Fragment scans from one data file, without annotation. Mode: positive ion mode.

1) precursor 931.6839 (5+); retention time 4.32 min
756.377 / 85.4, 756.133 / 77.3, 755.890 / 89.2, 745.397 / 75.2, 608.325 / 74.3, 444.228 / 100.0, 426.213 / 82.2, 373.187 / 87.6, 342.151 / 70.4, 324.146 / 75.0

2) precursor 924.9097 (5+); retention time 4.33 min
1635.728 / 52.3, 879.740 / 49.0, 712.349 / 51.9, 382.212 / 60.7, 355.157 / 60.1, 351.167 / 54.8, 343.162 / 57.7, 337.188 / 100.0, 327.167 / 51.4, 323.170 / 78.2

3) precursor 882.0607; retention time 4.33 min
858.463 / 59.0, 756.379 / 50.5, 755.886 / 50.4, 745.376 / 66.6, 608.823 / 55.5, 608.313 / 60.5, 543.301 / 50.7, 520.247 / 45.2, 444.229 / 100.0, 426.215 / 63.1

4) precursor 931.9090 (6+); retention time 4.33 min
858.465 / 53.2, 780.897 / 45.9, 756.379 / 89.1, 756.133 / 66.2, 755.892 / 66.5, 745.374 / 65.5, 608.310 / 68.4, 543.295 / 59.1, 444.228 / 100.0, 426.214 / 73.9

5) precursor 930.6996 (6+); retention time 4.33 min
1220.514 / 62.8, 858.454 / 92.7, 756.398 / 100.0, 756.130 / 60.6, 755.884 / 71.2, 745.376 / 59.4, 608.307 / 55.6, 533.252 / 57.1, 444.230 / 95.3, 426.213 / 69.4

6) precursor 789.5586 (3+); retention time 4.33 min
1174.482 / 31.2, 301.050 / 100.0, 240.131 / 32.6, 235.118 / 46.8, 226.156 / 36.9, 213.085 / 48.7, 205.846 / 37.1, 185.167 / 31.7, 173.128 / 42.6, 169.132 / 38.8

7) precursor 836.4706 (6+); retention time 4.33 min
1220.512 / 73.1, 924.423 / 62.3, 858.458 / 68.2, 608.819 / 62.7, 543.304 / 62.0, 520.249 / 74.1, 444.229 / 88.6, 426.214 / 65.1, 373.188 / 95.4, 358.172 / 100.0

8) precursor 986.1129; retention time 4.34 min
976.003 / 92.5, 901.451 / 82.5, 682.349 / 77.6, 496.295 / 98.5, 420.212 / 100.0

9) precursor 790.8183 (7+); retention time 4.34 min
2292.495 / 93.9, 2060.712 / 89.5, 1153.131 / 97.2, 820.829 / 80.2, 786.406 / 100.0, 672.844 / 69.5, 639.859 / 82.2, 621.133 / 85.2

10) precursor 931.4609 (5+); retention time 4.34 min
1342.632 / 40.2, 1025.500 / 42.2, 823.385 / 39.7, 756.644 / 42.1, 756.398 / 58.4, 756.130 / 42.3, 444.230 / 93.6, 426.213 / 82.7, 342.153 / 100.0, 324.146 / 61.6

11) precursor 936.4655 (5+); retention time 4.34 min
936.461 / 63.8, 858.454 / 64.5, 756.398 / 62.5, 543.293 / 70.6, 444.231 / 100.0, 426.213 / 83.3, 373.190 / 83.2, 358.172 / 72.6, 342.154 / 67.0, 324.146 / 76.8

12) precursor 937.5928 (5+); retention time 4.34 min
1358.617 / 59.0, 858.454 / 51.4, 756.130 / 58.1, 745.376 / 54.5, 543.293 / 53.3, 444.230 / 100.0, 373.198 / 54.8, 358.172 / 64.8, 342.154 / 61.1, 324.146 / 75.2

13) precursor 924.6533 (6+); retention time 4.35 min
1445.702 / 79.3, 1444.699 / 90.9, 1035.515 / 72.8, 794.397 / 69.2, 712.349 / 83.2, 708.325 / 81.9, 598.286 / 75.7, 597.281 / 68.0, 497.234 / 70.7, 426.203 / 100.0

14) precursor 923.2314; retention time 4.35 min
880.441 / 88.0, 841.404 / 86.5, 781.411 / 71.5, 665.301 / 98.5, 637.295 / 86.4, 554.264 / 100.0, 498.223 / 65.2, 472.201 / 66.5, 426.194 / 79.1

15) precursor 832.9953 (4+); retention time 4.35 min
1009.199 / 43.5, 444.220 / 41.8, 358.172 / 45.7, 355.071 / 49.5, 301.050 / 70.1, 301.011 / 46.5, 240.135 / 63.7, 237.135 / 42.8, 235.118 / 100.0, 231.121 / 50.1

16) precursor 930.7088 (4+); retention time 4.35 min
1634.805 / 43.4, 646.302 / 34.7, 444.230 / 38.6, 342.154 / 37.6, 324.146 / 43.5, 301.039 / 100.0, 285.134 / 44.0, 281.125 / 35.1, 273.118 / 41.6, 267.109 / 45.1

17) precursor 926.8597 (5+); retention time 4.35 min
1241.564 / 100.0, 1139.548 / 81.1, 1081.568 / 88.6, 1054.517 / 74.5, 1030.490 / 83.9, 838.425 / 87.4, 796.371 / 82.0, 756.376 / 72.7, 700.359 / 90.4, 324.139 / 80.8

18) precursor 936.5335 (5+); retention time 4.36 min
924.427 / 52.0, 756.376 / 65.4, 707.355 / 55.6, 543.293 / 57.3, 444.228 / 96.2, 426.213 / 51.5, 373.190 / 65.9, 358.175 / 100.0, 342.154 / 83.5, 324.146 / 73.8

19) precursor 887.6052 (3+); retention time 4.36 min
240.135 / 100.0, 235.119 / 39.4, 227.103 / 58.9, 226.155 / 42.5, 226.119 / 59.9, 199.107 / 36.7, 197.128 / 50.0, 187.071 / 32.0, 186.124 / 60.5, 186.086 / 36.6

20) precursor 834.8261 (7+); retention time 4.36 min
858.460 / 65.8, 756.379 / 50.2, 745.400 / 55.5, 707.357 / 49.9, 646.303 / 46.1, 608.323 / 66.6, 543.299 / 60.5, 520.249 / 49.5, 444.229 / 100.0, 426.213 / 68.8

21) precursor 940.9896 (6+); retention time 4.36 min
1409.685 / 71.5, 1323.612 / 64.5, 1302.619 / 62.2, 1286.618 / 85.8, 1172.584 / 61.7, 1018.451 / 59.1, 993.484 / 89.1, 920.457 / 67.0, 823.359 / 66.3, 444.230 / 100.0

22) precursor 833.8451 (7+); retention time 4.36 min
1220.514 / 47.4, 882.435 / 46.5, 858.455 / 72.7, 755.884 / 58.9, 745.398 / 58.3, 608.307 / 56.4, 543.293 / 53.5, 520.249 / 60.4, 444.227 / 100.0, 426.213 / 60.7

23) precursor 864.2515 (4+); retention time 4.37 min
932.475 / 42.9, 342.154 / 54.2, 301.050 / 54.5, 285.129 / 44.8, 266.123 / 52.8, 255.110 / 41.6, 254.151 / 100.0, 249.099 / 55.1, 240.135 / 85.4, 237.135 / 85.7

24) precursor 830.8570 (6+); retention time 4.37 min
3510.568 / 84.1, 2872.556 / 75.5, 1086.549 / 82.5, 1037.521 / 76.3, 786.642 / 75.8, 715.359 / 66.3, 543.293 / 77.9, 444.230 / 100.0, 358.172 / 66.0

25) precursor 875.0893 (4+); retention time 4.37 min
1302.064 / 51.8, 342.154 / 71.5, 324.146 / 66.4, 301.022 / 86.3, 283.140 / 53.9, 273.123 / 56.7, 267.109 / 60.9, 254.151 / 62.0, 249.099 / 68.8, 240.135 / 100.0

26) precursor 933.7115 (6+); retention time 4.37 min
858.462 / 42.5, 756.640 / 45.8, 756.398 / 65.1, 756.132 / 49.9, 745.377 / 52.7, 707.353 / 40.7, 608.309 / 44.4, 543.299 / 44.9, 444.228 / 100.0, 426.213 / 65.8

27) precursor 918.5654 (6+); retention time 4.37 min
1332.653 / 44.0, 1092.533 / 60.3, 1067.502 / 51.7, 982.020 / 48.5, 932.964 / 63.6, 932.475 / 74.7, 931.986 / 59.9, 588.955 / 58.3, 588.633 / 100.0, 556.272 / 47.8

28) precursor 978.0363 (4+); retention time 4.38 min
1678.817 / 73.6, 1415.785 / 68.9, 1287.708 / 65.4, 1207.573 / 67.3, 343.162 / 100.0, 342.154 / 65.7, 316.170 / 62.4, 301.022 / 100.0, 285.129 / 65.9, 284.124 / 66.7

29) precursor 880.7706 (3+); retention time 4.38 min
444.229 / 53.0, 249.099 / 51.3, 240.135 / 63.5, 237.135 / 52.7, 235.118 / 95.7, 231.125 / 71.1, 197.128 / 100.0, 195.088 / 61.0, 186.124 / 95.5, 186.087 / 85.5

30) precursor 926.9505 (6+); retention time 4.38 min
5438.978 / 84.4, 1795.558 / 87.4, 1259.652 / 100.0, 1178.077 / 83.5, 1168.585 / 80.2, 1124.785 / 86.2, 1018.486 / 96.7, 909.435 / 93.5, 842.453 / 92.4, 767.415 / 82.1

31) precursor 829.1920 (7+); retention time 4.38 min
5804.816 / 94.4, 5188.333 / 83.9, 3382.445 / 86.2, 874.081 / 100.0, 865.244 / 70.0, 801.608 / 89.2

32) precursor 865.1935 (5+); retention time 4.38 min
1167.086 / 53.4, 1059.497 / 63.8, 982.516 / 53.8, 932.475 / 62.9, 931.956 / 60.5, 834.426 / 60.8, 805.398 / 55.7, 588.970 / 81.7, 588.633 / 100.0, 301.033 / 94.1

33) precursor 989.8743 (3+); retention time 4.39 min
324.146 / 58.2, 285.134 / 56.4, 267.109 / 48.1, 254.150 / 51.1, 249.099 / 50.7, 240.134 / 75.8, 237.135 / 61.4, 235.118 / 100.0, 231.125 / 79.4, 226.119 / 43.6

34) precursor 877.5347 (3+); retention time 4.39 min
301.055 / 41.3, 301.016 / 39.2, 257.139 / 40.2, 240.135 / 51.5, 235.118 / 66.8, 226.119 / 53.1, 201.125 / 45.8, 197.128 / 100.0, 186.125 / 74.8, 186.087 / 61.1

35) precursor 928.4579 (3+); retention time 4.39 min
301.039 / 100.0, 240.135 / 87.9, 237.135 / 52.2, 235.118 / 85.0, 231.121 / 52.9, 227.104 / 42.6, 226.119 / 74.6, 201.122 / 51.2, 199.107 / 45.6, 197.129 / 94.8

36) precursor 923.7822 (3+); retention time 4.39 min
301.033 / 28.4, 297.158 / 38.5, 241.081 / 27.7, 240.135 / 100.0, 227.104 / 60.5, 226.155 / 65.2, 226.119 / 69.7, 201.088 / 27.0, 199.107 / 48.8, 195.112 / 29.1

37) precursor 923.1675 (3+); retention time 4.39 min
301.044 / 69.1, 240.134 / 100.0, 237.135 / 36.2, 235.118 / 43.7, 227.104 / 55.3, 226.156 / 57.0, 226.119 / 72.8, 213.089 / 51.0, 197.129 / 41.7, 195.112 / 37.8

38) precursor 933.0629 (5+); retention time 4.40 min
756.377 / 84.1, 756.133 / 63.3, 745.378 / 57.3, 543.298 / 53.5, 444.228 / 100.0, 426.213 / 69.1, 373.188 / 67.3, 358.172 / 53.3, 342.153 / 63.5, 324.147 / 66.7

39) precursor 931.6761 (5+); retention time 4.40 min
858.458 / 56.0, 756.380 / 87.3, 755.892 / 64.2, 745.377 / 76.9, 608.309 / 55.2, 444.230 / 100.0, 426.212 / 63.0, 373.189 / 77.6, 342.152 / 62.5, 324.147 / 58.6

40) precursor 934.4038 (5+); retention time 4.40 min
756.640 / 50.4, 756.377 / 87.7, 745.379 / 55.3, 543.301 / 49.4, 444.228 / 100.0, 426.213 / 73.6, 373.189 / 58.8, 358.171 / 62.3, 342.151 / 76.7, 324.146 / 74.0

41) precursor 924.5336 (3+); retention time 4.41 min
311.173 / 24.3, 297.157 / 27.8, 284.124 / 26.3, 258.111 / 25.0, 240.134 / 100.0, 227.103 / 49.4, 226.155 / 46.7, 226.119 / 59.1, 199.107 / 41.0, 195.112 / 37.2

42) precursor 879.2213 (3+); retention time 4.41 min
444.230 / 67.7, 324.146 / 67.9, 254.150 / 71.0, 240.135 / 65.9, 235.118 / 97.1, 231.125 / 75.5, 227.104 / 65.3, 197.129 / 100.0, 186.125 / 86.4, 186.087 / 95.0

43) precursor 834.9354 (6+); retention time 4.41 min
858.462 / 58.9, 756.378 / 52.1, 745.377 / 64.6, 608.309 / 65.8, 543.302 / 54.1, 520.247 / 45.4, 444.228 / 100.0, 426.214 / 69.3, 373.188 / 64.9, 358.171 / 85.8

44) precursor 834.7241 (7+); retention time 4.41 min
1220.567 / 45.1, 858.460 / 57.4, 796.373 / 42.7, 755.889 / 46.6, 745.377 / 63.6, 608.310 / 62.3, 543.299 / 55.5, 520.250 / 43.0, 444.229 / 100.0, 426.213 / 66.6

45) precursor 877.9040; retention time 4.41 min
849.400 / 74.2, 731.632 / 83.3, 715.359 / 90.7, 667.351 / 83.1, 594.300 / 66.9, 535.227 / 67.9, 520.249 / 95.4, 488.252 / 64.2, 444.230 / 69.1, 426.213 / 100.0

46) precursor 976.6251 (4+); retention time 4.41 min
1923.917 / 34.4, 1397.605 / 30.6, 929.943 / 33.8, 804.466 / 32.7, 619.392 / 30.7, 552.252 / 31.8, 425.279 / 44.2, 340.206 / 34.1, 301.039 / 100.0, 267.109 / 31.3

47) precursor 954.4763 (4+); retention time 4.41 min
426.213 / 50.1, 355.064 / 47.6, 342.154 / 52.2, 324.146 / 58.0, 311.173 / 45.5, 301.044 / 100.0, 285.134 / 68.1, 284.124 / 51.2, 274.124 / 64.6, 273.118 / 57.5

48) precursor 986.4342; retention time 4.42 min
978.068 / 95.7, 969.457 / 100.0, 797.410 / 81.5

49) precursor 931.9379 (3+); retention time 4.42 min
444.228 / 50.6, 285.132 / 47.4, 274.124 / 47.7, 254.150 / 47.6, 240.135 / 54.5, 237.137 / 45.2, 235.118 / 88.4, 231.125 / 60.9, 197.128 / 100.0, 195.088 / 60.4

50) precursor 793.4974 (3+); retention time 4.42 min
240.134 / 73.8, 235.118 / 74.0, 231.125 / 64.1, 197.128 / 78.2, 195.088 / 50.6, 186.124 / 94.0, 186.087 / 62.7, 173.128 / 100.0, 169.134 / 73.3, 169.061 / 52.0

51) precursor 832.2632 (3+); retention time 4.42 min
355.071 / 51.5, 301.022 / 81.8, 299.063 / 49.1, 240.135 / 74.4, 235.118 / 62.3, 231.125 / 49.9, 226.119 / 56.2, 197.129 / 71.2, 186.125 / 100.0, 173.128 / 69.7

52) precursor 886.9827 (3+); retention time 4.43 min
240.135 / 100.0, 237.137 / 41.3, 235.119 / 54.3, 231.125 / 38.8, 227.103 / 44.2, 226.156 / 53.1, 226.119 / 73.6, 197.128 / 68.6, 186.124 / 85.2, 186.087 / 55.2

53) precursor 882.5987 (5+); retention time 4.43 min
858.461 / 60.5, 756.380 / 63.2, 745.377 / 60.5, 608.310 / 57.9, 444.228 / 100.0, 426.213 / 72.5, 373.189 / 82.1, 358.172 / 89.8, 342.151 / 79.8, 324.147 / 79.0

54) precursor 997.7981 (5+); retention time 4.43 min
1287.659 / 47.4, 1113.532 / 51.2, 756.376 / 100.0, 756.152 / 54.2, 543.306 / 47.4, 444.230 / 99.4, 426.213 / 52.2, 358.172 / 61.0, 354.182 / 44.0, 342.154 / 47.6

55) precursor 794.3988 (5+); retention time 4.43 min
858.456 / 58.3, 444.229 / 100.0, 426.210 / 71.1, 373.189 / 65.3, 358.173 / 73.8, 342.152 / 65.3, 324.147 / 77.1, 285.132 / 83.9, 274.126 / 78.4, 273.122 / 64.6

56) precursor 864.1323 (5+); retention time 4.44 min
1598.728 / 47.4, 1194.614 / 48.3, 1175.001 / 50.5, 1165.589 / 77.9, 1109.554 / 93.3, 382.212 / 56.2, 354.175 / 49.7, 342.154 / 59.5, 324.146 / 66.6, 301.044 / 100.0

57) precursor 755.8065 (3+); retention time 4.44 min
285.133 / 52.1, 274.126 / 49.5, 240.135 / 56.2, 235.118 / 84.6, 197.129 / 85.1, 186.125 / 71.2, 186.088 / 57.1, 173.128 / 100.0, 171.111 / 47.9, 169.134 / 83.5

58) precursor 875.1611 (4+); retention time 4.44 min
990.466 / 44.6, 612.321 / 46.6, 342.154 / 69.3, 324.146 / 58.0, 301.151 / 51.7, 301.050 / 80.0, 267.104 / 63.8, 254.151 / 64.8, 249.099 / 79.2, 240.135 / 100.0

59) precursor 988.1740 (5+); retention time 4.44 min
4665.770 / 77.4, 2152.760 / 81.8, 1913.452 / 85.4, 1286.618 / 100.0, 1278.924 / 70.9, 1223.633 / 99.3, 1209.060 / 73.7, 1083.556 / 72.9, 1024.585 / 68.7, 342.154 / 70.8

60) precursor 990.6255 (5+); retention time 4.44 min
780.898 / 81.2, 756.644 / 75.2, 756.377 / 86.0, 756.133 / 72.5, 755.889 / 82.5, 731.380 / 70.4, 444.228 / 100.0, 426.213 / 79.1, 373.189 / 71.2, 342.152 / 84.0

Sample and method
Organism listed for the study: Rattus norvegicus
Instrument: Thermo Q Exactive HF-X Orbitrap
Method: positive ion mode, reversed phase HSS T3
Sample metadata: material: Rat H9C2 cell line; chromatography: Reversed phase; ACQUITY UPLC HSS T3 (100 x 2.1mm,1.8um)
Data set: The metabolic effects of succinylation and desuccinylation of HADHB at lysine 292
Accession: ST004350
